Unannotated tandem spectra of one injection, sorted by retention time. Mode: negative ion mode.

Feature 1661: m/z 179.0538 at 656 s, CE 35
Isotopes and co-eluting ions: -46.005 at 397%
mz 77.9644 abund 34, mz 78.9572 abund 74
mz 87.0067 abund 100, mz 90.9216 abund 70
mz 105.8467 abund 39, mz 108.9321 abund 100
mz 134.9113 abund 49, mz 161.0436 abund 92
mz 162.8926 abund 38, mz 179.0544 abund 87

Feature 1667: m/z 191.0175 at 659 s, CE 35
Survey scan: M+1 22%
mz 57.0329 abund 3, mz 85.0276 abund 31
mz 87.0068 abund 48, mz 111.0068 abund 100
mz 112.0101 abund 10, mz 129.0172 abund 6
mz 191.0177 abund 7

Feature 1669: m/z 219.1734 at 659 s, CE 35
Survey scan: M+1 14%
mz 219.0956 abund 1, mz 219.1282 abund 1
mz 219.1735 abund 100, mz 219.2087 abund 1
mz 219.2641 abund 1

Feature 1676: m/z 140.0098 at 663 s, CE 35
mz 68.0124 abund 45, mz 73.0279 abund 4
mz 74.9920 abund 47, mz 75.0620 abund 3
mz 78.9572 abund 100, mz 140.0092 abund 6

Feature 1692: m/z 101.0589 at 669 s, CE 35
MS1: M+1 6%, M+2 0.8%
mz 56.9941 abund 100, mz 60.9914 abund 58
mz 99.0407 abund 4, mz 101.0588 abund 89

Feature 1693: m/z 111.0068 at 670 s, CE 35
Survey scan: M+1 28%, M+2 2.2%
mz 67.0171 abund 33, mz 83.0119 abund 8
mz 99.0881 abund 6, mz 111.0068 abund 100

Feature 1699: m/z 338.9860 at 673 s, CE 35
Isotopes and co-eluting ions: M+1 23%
mz 78.9571 abund 36, mz 96.9676 abund 100
mz 138.9784 abund 5, mz 158.9231 abund 5
mz 176.9340 abund 7, mz 241.0096 abund 30

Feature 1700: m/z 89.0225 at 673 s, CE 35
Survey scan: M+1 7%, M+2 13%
mz 56.9580 abund 1, mz 59.0122 abund 2
mz 63.9993 abund 1, mz 73.0098 abund 2
mz 79.9240 abund 1, mz 89.0225 abund 100

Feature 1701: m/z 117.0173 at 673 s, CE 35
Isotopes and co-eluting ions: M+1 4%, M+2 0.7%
mz 60.9914 abund 11, mz 72.9678 abund 5
mz 73.0277 abund 100, mz 99.0067 abund 9
mz 99.9238 abund 3, mz 117.0173 abund 30

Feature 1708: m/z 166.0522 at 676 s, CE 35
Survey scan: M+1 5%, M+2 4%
mz 68.9940 abund 10, mz 79.9555 abund 36
mz 80.9634 abund 3, mz 122.9652 abund 2
mz 140.9759 abund 1, mz 166.0522 abund 100

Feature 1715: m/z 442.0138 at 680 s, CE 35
mz 78.9571 abund 100, mz 116.1445 abund 21
mz 150.0402 abund 48, mz 158.9234 abund 57
mz 166.0525 abund 40, mz 182.1327 abund 23
mz 191.2231 abund 26

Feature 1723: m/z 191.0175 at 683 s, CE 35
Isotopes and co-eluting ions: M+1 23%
mz 72.9913 abund 6, mz 73.0277 abund 6
mz 85.0276 abund 33, mz 87.0069 abund 32
mz 111.0068 abund 100, mz 112.0101 abund 7
mz 117.0173 abund 9, mz 129.0171 abund 11
mz 154.9964 abund 8, mz 173.0068 abund 7
mz 191.0176 abund 7

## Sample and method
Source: Mus musculus
Instrument: Thermo Q Exactive Orbitrap
Study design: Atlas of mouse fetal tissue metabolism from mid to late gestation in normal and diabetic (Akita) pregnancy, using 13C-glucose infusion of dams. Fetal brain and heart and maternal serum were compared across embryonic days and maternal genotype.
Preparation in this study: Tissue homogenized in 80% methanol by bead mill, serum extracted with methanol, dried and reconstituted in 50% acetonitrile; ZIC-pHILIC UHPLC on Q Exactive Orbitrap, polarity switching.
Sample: health: normal pregnancy (euglycemic); treatment: 13C-glucose infusion of dam for 3 hours; time: embryonic day 10; genotype: wild type dam; material: fetal brain
Dataset: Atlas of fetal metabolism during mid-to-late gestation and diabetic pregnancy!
